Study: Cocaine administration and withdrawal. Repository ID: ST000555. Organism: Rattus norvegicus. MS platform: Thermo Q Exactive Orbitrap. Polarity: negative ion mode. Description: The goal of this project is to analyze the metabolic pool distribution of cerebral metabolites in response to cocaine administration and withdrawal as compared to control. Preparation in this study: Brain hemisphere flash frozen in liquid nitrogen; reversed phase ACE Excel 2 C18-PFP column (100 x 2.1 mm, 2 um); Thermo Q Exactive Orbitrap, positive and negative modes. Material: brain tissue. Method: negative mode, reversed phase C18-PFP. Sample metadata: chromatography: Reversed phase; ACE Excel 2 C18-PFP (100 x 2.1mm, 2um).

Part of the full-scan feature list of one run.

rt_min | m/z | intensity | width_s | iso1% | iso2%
5.24 | 270.5 | 1.2e4 | 3 | - | -
5.24 | 742.6 | 1.1e4 | 2 | - | -
5.24 | 364.9 | 1.1e4 | 2 | - | -
5.24 | 607.1 | 1.1e4 | 5 | - | -
5.24 | 953.6 | 9.8e3 | 3 | - | -
5.24 | 918.5 | 9.2e3 | 4 | - | -
5.24 | 564.4 | 9.1e3 | 2 | - | -
5.24 | 608.0 | 8.6e3 | 3 | - | -
5.24 | 917.4 | 7.4e3 | 5 | - | -
5.24 | 704.3 | 7.0e3 | 5 | - | -
5.24 | 853.2 | 6.6e3 | 4 | - | -
5.24 | 152.2 | 6.1e3 | 4 | - | -
5.24 | 713.4 | 5.6e3 | 4 | - | -
5.25 | 258.8 | 3.0e4 | 2 | - | -
5.25 | 996.4 | 2.4e4 | 2 | - | -
5.25 | 425.3 | 1.9e4 | 4 | - | -
5.25 | 374.0 | 1.8e4 | 3 | - | -
5.25 | 569.0 | 1.6e4 | 1 | - | -
5.25 | 521.2 | 1.5e4 | 2 | - | -
5.25 | 472.1 | 1.3e4 | 2 | - | -
5.25 | 933.9 | 1.2e4 | 2 | - | -
5.25 | 666.9 | 1.2e4 | 3 | - | -
5.25 | 517.2 | 1.1e4 | 3 | - | -
5.25 | 577.3 | 9.9e3 | 2 | - | -
5.25 | 603.3 | 9.4e3 | 3 | - | -
5.25 | 492.4 | 9.2e3 | 4 | - | -
5.25 | 961.3 | 8.9e3 | 4 | - | -
5.25 | 851.3 | 8.7e3 | 5 | - | -
5.25 | 642.4 | 7.5e3 | 2 | - | -
5.25 | 892.7 | 6.9e3 | 3 | - | -
5.25 | 990.3 | 6.8e3 | 2 | - | -
5.25 | 804.1 | 6.2e3 | 5 | - | -
5.25 | 819.2 | 2.4e4 | 6 | - | -
5.25 | 865.6 | 2.3e4 | 6 | 84 | -
5.25 | 426.3 | 2.0e4 | 2 | - | -
5.25 | 645.6 | 1.8e4 | 2 | - | -
5.25 | 323.3 | 1.6e4 | 5 | - | -
5.25 | 828.7 | 1.5e4 | 5 | - | -
5.25 | 817.2 | 1.2e4 | 4 | - | -
5.25 | 115.0 | 1.1e4 | 3 | - | -
5.25 | 775.9 | 1.0e4 | 4 | - | -
5.25 | 913.9 | 8.4e3 | 3 | - | -
5.25 | 987.9 | 8.0e3 | 4 | - | -
5.25 | 983.6 | 5.9e3 | 3 | - | -
5.25 | 423.4 | 5.9e3 | 3 | - | -
5.25 | 538.2 | 5.7e3 | 3 | - | -
5.26 | 950.1 | 3.1e4 | 6 | - | -
5.26 | 833.5 | 3.1e4 | 6 | - | -
5.26 | 355.7 | 2.5e4 | 5 | - | -
5.26 | 926.0 | 1.8e4 | 4 | - | -
5.26 | 415.2 | 1.6e4 | 5 | - | -
5.26 | 396.8 | 1.3e4 | 2 | - | -
5.26 | 341.3 | 1.2e4 | 3 | - | -
5.26 | 932.1 | 9.6e3 | 4 | - | -
5.26 | 375.2 | 9.5e3 | 5 | - | -
5.26 | 485.5 | 8.1e3 | 2 | - | -
5.26 | 379.2 | 7.9e3 | 3 | - | -
5.26 | 630.3 | 7.3e3 | 2 | - | -
5.27 | 883.3 | 3.2e4 | 2 | - | -
5.27 | 929.9 | 2.9e4 | 4 | - | -
5.27 | 359.3 | 2.9e4 | 4 | - | -
5.27 | 833.0 | 2.0e4 | 4 | - | -
5.27 | 842.3 | 1.8e4 | 7 | - | -
5.27 | 567.3 | 1.6e4 | 2 | - | -
5.27 | 965.5 | 1.3e4 | 3 | - | -
5.27 | 654.8 | 1.0e4 | 2 | - | -
5.27 | 837.8 | 8.5e3 | 3 | - | -
5.27 | 328.5 | 8.2e3 | 1 | - | -
5.27 | 823.4 | 7.6e3 | 5 | - | -
5.27 | 873.3 | 6.6e3 | 2 | - | -
5.27 | 776.2 | 6.3e3 | 9 | - | -
5.27 | 671.1 | 6.2e3 | 3 | - | -
5.27 | 898.4 | 6.1e3 | 3 | - | -
5.27 | 810.5 | 1.7e4 | 5 | - | -
5.27 | 309.3 | 1.6e4 | 4 | - | -
5.27 | 550.8 | 1.3e4 | 1 | - | -
5.27 | 526.5 | 1.3e4 | 3 | - | -
5.27 | 672.6 | 1.2e4 | 5 | - | -
5.27 | 803.3 | 9.1e3 | 9 | - | -
5.27 | 308.2 | 8.3e3 | 4 | - | -
5.27 | 653.5 | 5.4e3 | 2 | - | -
5.28 | 287.2 | 3.0e4 | 2 | - | -
5.28 | 269.2 | 2.7e4 | 3 | - | -
5.28 | 383.1 | 1.9e4 | 2 | - | -
5.28 | 503.2 | 1.6e4 | 2 | - | -
5.28 | 372.6 | 1.3e4 | 2 | - | -
5.28 | 802.6 | 9.8e3 | 5 | - | -
5.28 | 878.7 | 9.7e3 | 2 | - | -
5.28 | 408.7 | 8.5e3 | 1 | - | -
5.28 | 716.9 | 8.2e3 | 2 | - | -
5.28 | 418.2 | 8.0e3 | 1 | - | -
5.28 | 641.7 | 7.1e3 | 3 | - | -
5.28 | 766.3 | 6.3e3 | 3 | - | -
5.28 | 728.1 | 5.8e3 | 2 | - | -
5.28 | 498.4 | 5.7e3 | 3 | - | -
5.28 | 902.0 | 1.9e4 | 10 | - | -
5.28 | 682.3 | 1.8e4 | 2 | - | -
5.28 | 905.0 | 1.3e4 | 2 | 86 | -
5.28 | 409.5 | 1.2e4 | 3 | - | -
5.28 | 750.7 | 1.1e4 | 3 | - | -
5.28 | 490.5 | 1.0e4 | 3 | - | -
5.28 | 795.2 | 8.9e3 | 5 | - | -
5.28 | 469.2 | 7.8e3 | 5 | - | -
5.28 | 679.3 | 7.0e3 | 3 | - | -
5.28 | 661.9 | 6.5e3 | 5 | - | -
5.28 | 583.5 | 6.3e3 | 4 | - | -
5.28 | 665.5 | 6.1e3 | 5 | - | -
5.28 | 169.1 | 5.4e3 | 2 | - | -
5.29 | 291.3 | 3.7e4 | 1 | 30 | -
5.29 | 871.3 | 1.3e4 | 2 | - | -
5.29 | 891.1 | 1.3e4 | 3 | - | -
5.29 | 393.3 | 1.2e4 | 4 | - | -
5.29 | 673.8 | 1.1e4 | 4 | - | -
5.29 | 962.3 | 1.1e4 | 3 | - | -
5.29 | 741.5 | 9.7e3 | 2 | - | -
5.29 | 729.1 | 9.6e3 | 1 | - | -
5.29 | 491.3 | 9.6e3 | 3 | - | -
5.29 | 449.6 | 9.3e3 | 2 | - | -
5.29 | 667.6 | 7.7e3 | 2 | - | -
5.30 | 814.2 | 2.1e4 | 3 | - | -
5.30 | 615.3 | 1.7e4 | 3 | - | -
5.30 | 658.9 | 1.5e4 | 3 | - | -
5.30 | 334.4 | 1.4e4 | 3 | - | -
5.30 | 596.6 | 1.4e4 | 2 | - | -
5.30 | 675.6 | 1.3e4 | 5 | - | -
5.30 | 702.6 | 1.3e4 | 3 | 39 | -
5.30 | 655.5 | 1.2e4 | 2 | - | -
5.30 | 662.6 | 9.4e3 | 3 | - | -
5.30 | 351.3 | 8.9e3 | 5 | - | -
5.30 | 824.7 | 6.9e3 | 4 | 75 | -
5.30 | 644.6 | 5.8e3 | 3 | - | -
5.30 | 687.3 | 5.5e3 | 3 | - | -
5.30 | 478.8 | 2.0e4 | 3 | - | -
5.30 | 930.4 | 1.4e4 | 4 | - | -
5.30 | 890.0 | 1.4e4 | 3 | - | -
5.30 | 427.4 | 1.2e4 | 1 | - | -
5.30 | 493.1 | 1.2e4 | 1 | - | -
5.30 | 673.3 | 1.2e4 | 4 | - | -
5.30 | 789.8 | 9.0e3 | 1 | - | -
5.30 | 908.6 | 6.9e3 | 3 | - | -
5.31 | 482.2 | 2.5e4 | 2 | - | -
5.31 | 289.3 | 2.2e4 | 4 | - | -
5.31 | 875.9 | 2.1e4 | 2 | - | -
5.31 | 399.3 | 1.8e4 | 3 | - | -
5.31 | 850.2 | 1.7e4 | 3 | - | -
5.31 | 257.3 | 1.4e4 | 5 | - | -
5.31 | 760.6 | 1.1e4 | 5 | - | -
5.31 | 782.6 | 1.1e4 | 3 | - | -
5.31 | 85.1 | 7.8e3 | 5 | - | -
5.31 | 683.4 | 7.1e3 | 3 | - | -
5.31 | 574.6 | 5.8e3 | 3 | - | -
5.31 | 784.2 | 5.5e3 | 5 | - | -
5.32 | 723.1 | 3.7e4 | 2 | - | -
5.32 | 674.6 | 2.9e4 | 2 | - | -
5.32 | 820.3 | 2.8e4 | 6 | - | -
5.32 | 656.4 | 2.6e4 | 2 | 32 | -
5.32 | 816.2 | 2.4e4 | 2 | - | -
5.32 | 915.5 | 2.3e4 | 2 | 61 | -
5.32 | 389.3 | 2.1e4 | 4 | 42 | -
5.32 | 809.4 | 1.9e4 | 2 | - | -
5.32 | 318.7 | 1.8e4 | 2 | - | -
5.32 | 519.5 | 1.6e4 | 1 | - | -
5.32 | 461.4 | 1.5e4 | 2 | - | -
5.32 | 853.3 | 1.2e4 | 2 | - | -
5.32 | 681.3 | 1.2e4 | 3 | - | -
5.32 | 348.4 | 1.1e4 | 2 | - | -
5.32 | 405.4 | 1.0e4 | 4 | - | -
5.32 | 420.3 | 1.0e4 | 3 | - | -
5.32 | 966.6 | 1.0e4 | 3 | - | -
5.32 | 636.4 | 2.6e4 | 2 | - | -
5.32 | 622.7 | 1.9e4 | 2 | - | -
5.32 | 613.3 | 1.6e4 | 3 | - | -
5.32 | 750.3 | 1.3e4 | 3 | - | -
5.32 | 205.3 | 1.3e4 | 2 | - | -
5.32 | 361.2 | 1.0e4 | 7 | - | -
5.32 | 829.3 | 6.9e3 | 3 | - | -
5.33 | 697.5 | 3.5e4 | 4 | - | -
5.33 | 298.3 | 3.4e4 | 3 | - | -
5.33 | 950.6 | 3.1e4 | 4 | - | -
5.33 | 480.6 | 2.9e4 | 2 | - | -
5.33 | 685.1 | 2.4e4 | 4 | - | -
5.33 | 559.6 | 2.3e4 | 2 | - | -
5.33 | 391.1 | 2.1e4 | 2 | - | -
5.33 | 544.4 | 1.9e4 | 2 | - | -
5.33 | 387.3 | 1.8e4 | 2 | - | -
5.33 | 971.3 | 1.4e4 | 3 | - | -
5.33 | 712.6 | 1.3e4 | 4 | - | -
5.33 | 379.0 | 7.8e3 | 4 | - | -
5.33 | 159.2 | 7.1e3 | 4 | - | -
5.34 | 307.3 | 3.2e4 | 2 | - | -
5.34 | 873.6 | 3.0e4 | 2 | - | -
5.34 | 806.3 | 2.9e4 | 2 | - | -
5.34 | 978.2 | 2.8e4 | 2 | - | -
5.34 | 925.4 | 2.7e4 | 2 | - | -
5.34 | 371.4 | 2.6e4 | 3 | - | -
5.34 | 457.3 | 2.2e4 | 2 | - | -
5.34 | 657.2 | 2.0e4 | 2 | - | -
5.34 | 580.4 | 1.8e4 | 3 | - | -
5.34 | 338.1 | 1.8e4 | 2 | - | -
5.34 | 367.4 | 1.5e4 | 3 | - | -
5.34 | 567.8 | 1.0e4 | 3 | - | -
5.34 | 906.3 | 9.0e3 | 2 | - | -
5.34 | 130.1 | 7.8e3 | 4 | - | -
5.34 | 453.3 | 7.3e3 | 3 | - | -
5.34 | 337.1 | 3.7e4 | 2 | - | -
5.34 | 409.2 | 3.5e4 | 4 | - | -
5.34 | 637.4 | 2.3e4 | 3 | - | -
5.34 | 264.2 | 2.2e4 | 4 | - | -
5.34 | 592.7 | 2.2e4 | 1 | - | -
5.34 | 284.3 | 2.1e4 | 3 | - | -
5.34 | 403.5 | 2.1e4 | 2 | - | -
5.34 | 441.4 | 1.9e4 | 2 | - | -
5.34 | 121.0 | 1.6e4 | 4 | - | -
5.34 | 383.3 | 1.2e4 | 2 | - | -
5.34 | 179.1 | 1.1e4 | 4 | - | -
5.34 | 827.4 | 1.0e4 | 4 | - | -
5.34 | 670.3 | 9.9e3 | 5 | - | -
5.35 | 717.9 | 2.5e4 | 4 | - | -
5.35 | 888.0 | 1.7e4 | 1 | - | -
5.35 | 895.9 | 1.7e4 | 3 | - | -
5.35 | 911.9 | 1.1e4 | 4 | - | -
5.35 | 286.9 | 1.0e4 | 6 | - | -
5.35 | 477.5 | 7.9e3 | 4 | - | -
5.35 | 201.3 | 7.1e3 | 5 | - | -
5.36 | 271.2 | 3.6e4 | 1 | - | -
5.36 | 617.1 | 3.2e4 | 2 | - | -
5.36 | 874.6 | 2.1e4 | 4 | - | -
5.36 | 653.3 | 2.0e4 | 3 | - | -
5.36 | 316.3 | 1.8e4 | 1 | - | -
5.36 | 392.3 | 1.4e4 | 5 | - | -
5.36 | 455.5 | 1.1e4 | 2 | - | -
5.36 | 198.9 | 9.6e3 | 4 | - | -
5.36 | 829.6 | 2.0e4 | 4 | - | -
5.36 | 335.3 | 1.2e4 | 3 | - | -
5.36 | 270.2 | 1.1e4 | 3 | - | -
5.37 | 403.4 | 3.6e4 | 4 | - | -
5.37 | 870.7 | 8.7e3 | 3 | - | -
5.37 | 980.4 | 6.1e3 | 4 | - | -
5.37 | 848.1 | 5.5e3 | 4 | - | -
5.37 | 760.7 | 3.6e4 | 5 | - | -
5.37 | 513.3 | 3.0e4 | 1 | - | -
5.37 | 497.3 | 2.6e4 | 3 | - | -
5.37 | 807.1 | 2.4e4 | 3 | - | -
5.37 | 880.2 | 2.2e4 | 3 | - | -
5.37 | 499.7 | 2.0e4 | 2 | - | -
5.37 | 93.0 | 1.6e4 | 3 | - | -
5.37 | 676.6 | 1.3e4 | 3 | - | -
5.37 | 456.1 | 1.1e4 | 2 | - | -
5.37 | 643.4 | 7.7e3 | 3 | - | -
5.38 | 387.2 | 3.5e4 | 2 | - | -
5.38 | 447.3 | 3.2e4 | 7 | - | -
5.38 | 919.7 | 3.1e4 | 2 | - | -
5.38 | 662.3 | 3.0e4 | 2 | - | -
5.38 | 363.2 | 2.6e4 | 2 | - | -
5.38 | 921.8 | 2.6e4 | 2 | - | -
5.38 | 762.8 | 2.2e4 | 3 | - | -
5.38 | 945.8 | 2.2e4 | 3 | - | -
5.38 | 429.3 | 2.1e4 | 5 | - | -
5.38 | 357.3 | 1.9e4 | 5 | - | -
5.38 | 665.3 | 1.8e4 | 2 | - | -
5.38 | 923.9 | 1.6e4 | 3 | - | -
5.38 | 964.2 | 1.5e4 | 3 | - | -
5.38 | 471.5 | 1.4e4 | 4 | - | -
5.38 | 169.2 | 1.3e4 | 2 | - | -
5.38 | 754.3 | 1.3e4 | 2 | - | -
5.38 | 579.3 | 1.2e4 | 3 | - | -
5.39 | 718.7 | 3.0e4 | 3 | - | -
5.39 | 759.6 | 2.9e4 | 3 | - | -
5.39 | 650.9 | 2.9e4 | 3 | - | -
5.39 | 566.9 | 2.4e4 | 2 | - | -
5.39 | 828.4 | 2.3e4 | 5 | - | -
5.39 | 850.9 | 2.2e4 | 3 | - | -
5.39 | 891.1 | 2.1e4 | 4 | 67 | -
5.39 | 230.3 | 2.1e4 | 2 | - | -
5.39 | 362.7 | 1.9e4 | 3 | - | -
5.39 | 171.2 | 1.8e4 | 3 | - | -
5.39 | 531.5 | 1.6e4 | 4 | - | -
5.39 | 410.6 | 1.5e4 | 3 | - | -
5.39 | 715.6 | 1.5e4 | 3 | - | -
5.39 | 113.1 | 1.4e4 | 3 | - | -
5.39 | 941.5 | 1.1e4 | 4 | - | -
5.39 | 460.5 | 1.1e4 | 3 | - | -
5.39 | 233.2 | 7.2e3 | 3 | - | -
5.39 | 259.3 | 5.9e3 | 3 | - | -
5.40 | 401.0 | 3.4e4 | 2 | - | -
5.40 | 545.8 | 3.3e4 | 2 | - | -
5.40 | 313.1 | 3.2e4 | 2 | - | -
5.40 | 377.2 | 3.1e4 | 3 | - | -
5.40 | 623.3 | 3.0e4 | 3 | - | -
5.40 | 297.3 | 2.6e4 | 5 | - | -
5.40 | 423.3 | 1.7e4 | 5 | - | -
5.40 | 479.4 | 1.6e4 | 3 | - | -
5.40 | 780.3 | 1.3e4 | 5 | - | -
5.40 | 173.0 | 1.3e4 | 4 | - | -
5.40 | 219.4 | 7.1e3 | 3 | - | -
5.40 | 632.0 | 3.3e4 | 2 | - | -
5.40 | 496.3 | 2.6e4 | 1 | - | -
5.40 | 571.4 | 2.5e4 | 3 | - | -
5.40 | 758.4 | 2.3e4 | 7 | - | -
5.40 | 417.2 | 2.0e4 | 3 | - | -
5.40 | 447.6 | 1.9e4 | 3 | - | -
5.40 | 890.4 | 1.6e4 | 5 | - | -
5.40 | 366.4 | 1.3e4 | 4 | - | -
5.40 | 732.8 | 1.1e4 | 3 | - | -
5.40 | 364.1 | 9.7e3 | 1 | - | -
5.40 | 756.8 | 8.7e3 | 3 | - | -
5.41 | 459.5 | 3.4e4 | 5 | - | -
5.41 | 850.2 | 3.0e4 | 2 | - | -
5.41 | 855.6 | 2.6e4 | 2 | - | -
5.41 | 229.2 | 2.4e4 | 2 | - | -
5.41 | 89.0 | 2.0e4 | 6 | - | -
5.41 | 572.4 | 1.9e4 | 1 | - | -
5.41 | 915.6 | 1.5e4 | 3 | - | -
5.41 | 319.4 | 1.4e4 | 6 | - | -
5.41 | 677.6 | 1.1e4 | 1 | - | -
5.41 | 406.3 | 7.9e3 | 5 | - | -
5.41 | 317.4 | 3.1e4 | 3 | - | -
5.41 | 789.6 | 1.9e4 | 3 | - | -
5.41 | 477.5 | 9.9e3 | 1 | - | -
5.41 | 668.7 | 9.5e3 | 3 | - | -
5.41 | 826.3 | 7.8e3 | 2 | - | -
5.41 | 781.6 | 7.7e3 | 2 | - | -
5.42 | 814.3 | 2.6e4 | 4 | - | -
5.42 | 926.1 | 2.2e4 | 2 | - | -
5.42 | 394.2 | 2.0e4 | 2 | - | -
5.42 | 871.2 | 2.0e4 | 5 | - | -
5.42 | 879.2 | 2.0e4 | 3 | - | -
5.42 | 816.2 | 1.5e4 | 3 | - | -
5.42 | 501.4 | 7.7e3 | 3 | - | -
5.43 | 806.0 | 3.6e4 | 3 | - | -
5.43 | 888.9 | 3.0e4 | 6 | - | -
5.43 | 646.7 | 2.9e4 | 3 | - | -
5.43 | 894.7 | 2.8e4 | 3 | - | -
5.43 | 213.2 | 2.7e4 | 3 | - | -
5.43 | 415.2 | 2.1e4 | 3 | - | -
5.43 | 898.2 | 1.8e4 | 2 | - | -
5.43 | 589.3 | 1.6e4 | 2 | - | -
5.43 | 851.4 | 3.2e4 | 3 | - | -
5.43 | 699.6 | 2.8e4 | 3 | - | -
5.43 | 299.3 | 2.6e4 | 3 | - | -
5.43 | 903.9 | 2.0e4 | 3 | - | -
5.43 | 580.1 | 1.8e4 | 2 | - | -
5.43 | 709.2 | 1.7e4 | 5 | - | -
5.43 | 249.2 | 1.2e4 | 2 | - | -
5.43 | 757.6 | 1.1e4 | 2 | - | -
5.43 | 891.6 | 9.9e3 | 3 | - | -
5.44 | 951.7 | 2.6e4 | 2 | - | -
5.44 | 223.2 | 2.1e4 | 2 | - | -
5.44 | 775.5 | 1.7e4 | 4 | - | -
5.44 | 792.5 | 1.6e4 | 3 | - | -
5.44 | 87.1 | 1.0e4 | 2 | - | -
5.45 | 860.8 | 3.6e4 | 4 | - | -
5.45 | 929.1 | 3.2e4 | 3 | - | -
5.45 | 277.3 | 2.7e4 | 7 | - | -
5.45 | 225.3 | 2.2e4 | 10 | - | -
5.45 | 588.3 | 1.9e4 | 3 | - | -
5.45 | 397.3 | 1.7e4 | 2 | - | -
5.45 | 113.0 | 1.7e4 | 2 | - | -
5.45 | 401.5 | 6.1e3 | 3 | - | -
5.46 | 972.1 | 3.1e4 | 3 | - | -
5.46 | 698.2 | 3.0e4 | 5 | - | -
5.46 | 320.1 | 2.6e4 | 4 | - | -
5.46 | 956.4 | 2.5e4 | 3 | - | -
5.46 | 185.1 | 2.0e4 | 4 | - | -
5.46 | 943.2 | 2.0e4 | 4 | - | -
5.46 | 235.2 | 1.8e4 | 2 | - | -
5.46 | 410.7 | 1.4e4 | 2 | - | -
5.46 | 918.5 | 1.3e4 | 3 | - | -
5.46 | 629.3 | 1.1e4 | 4 | - | -
5.47 | 568.4 | 3.7e4 | 2 | - | -
5.47 | 732.0 | 3.5e4 | 5 | - | -
5.47 | 548.4 | 3.5e4 | 3 | - | -
5.47 | 911.1 | 2.9e4 | 6 | - | -
5.47 | 489.2 | 2.9e4 | 2 | - | -
5.47 | 314.9 | 2.5e4 | 4 | - | -
5.47 | 554.3 | 2.4e4 | 2 | - | -
5.47 | 653.2 | 2.3e4 | 2 | - | -
5.47 | 654.2 | 2.2e4 | 3 | - | -
5.47 | 325.4 | 3.4e4 | 2 | - | -
5.47 | 321.4 | 2.9e4 | 3 | - | -
5.47 | 539.9 | 2.7e4 | 4 | - | -
5.47 | 791.4 | 2.6e4 | 2 | - | -
5.47 | 867.1 | 2.3e4 | 7 | - | -
5.47 | 853.6 | 2.2e4 | 6 | - | -
5.47 | 363.3 | 2.2e4 | 2 | - | -
5.47 | 908.1 | 2.1e4 | 2 | - | -
5.47 | 431.3 | 1.9e4 | 2 | - | -
5.47 | 349.3 | 1.8e4 | 4 | - | -
5.47 | 518.7 | 1.6e4 | 3 | - | -
5.47 | 229.3 | 1.5e4 | 3 | - | -
5.47 | 606.0 | 1.5e4 | 3 | - | -
5.48 | 931.5 | 3.1e4 | 4 | - | -
5.48 | 673.6 | 3.0e4 | 3 | - | -
5.48 | 940.5 | 3.0e4 | 3 | - | -
5.48 | 924.1 | 2.9e4 | 2 | - | -
5.48 | 897.4 | 2.1e4 | 3 | - | -
5.48 | 638.4 | 1.9e4 | 3 | - | -
5.48 | 946.2 | 1.6e4 | 3 | - | -
5.48 | 529.9 | 1.1e4 | 3 | - | -
5.49 | 409.3 | 3.5e4 | 1 | - | -
